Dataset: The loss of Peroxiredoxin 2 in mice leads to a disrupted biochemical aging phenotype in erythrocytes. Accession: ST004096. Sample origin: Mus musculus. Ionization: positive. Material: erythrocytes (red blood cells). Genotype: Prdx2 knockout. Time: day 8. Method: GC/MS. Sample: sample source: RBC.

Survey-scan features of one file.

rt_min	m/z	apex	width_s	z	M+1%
14.72	155.2	1.2e6	1	-	-
14.72	367.6	1.2e6	1	-	-
14.72	189.2	1.1e6	1	-	-
14.72	116.2	1.1e6	1	-	-
14.72	193.2	1.1e6	2	1	24
14.72	162.2	1.1e6	1	-	-
14.72	214.3	1.1e6	1	-	-
14.72	115.1	1.1e6	1	-	-
14.72	127.1	1.1e6	2	-	-
14.72	185.2	1.0e6	1	-	-
14.72	171.2	1.0e6	1	-	-
14.72	201.2	1.0e6	1	-	-
14.72	68.2	1.0e6	1	-	-
14.72	56.2	1.0e6	2	-	-
14.72	301.3	9.9e5	1	-	-
14.72	92.2	9.6e5	2	-	-
14.72	205.3	9.3e5	2	-	-
14.72	191.2	9.3e5	2	-	-
14.72	274.4	9.2e5	2	-	-
14.72	82.2	9.1e5	2	-	-
14.72	174.2	9.1e5	1	-	-
14.72	227.2	9.0e5	1	-	-
14.72	187.2	8.7e5	1	-	-
14.72	70.2	8.4e5	2	-	-
14.72	197.2	8.3e5	1	-	-
14.72	259.3	8.1e5	2	-	-
14.72	85.1	8.0e5	2	-	-
14.72	228.2	7.7e5	1	-	-
14.72	142.1	7.7e5	1	-	-
14.72	80.1	7.6e5	2	-	-
14.72	169.1	7.4e5	1	-	-
14.72	229.2	7.2e5	1	1	26
14.72	245.3	7.0e5	2	-	-
14.72	156.2	6.9e5	1	-	-
14.72	104.1	6.8e5	1	-	-
14.72	196.2	6.3e5	1	-	-
14.72	340.4	6.3e5	1	-	-
14.72	200.2	6.1e5	1	-	-
14.72	101.0	6.0e5	1	-	-
14.72	352.5	6.0e5	2	-	-
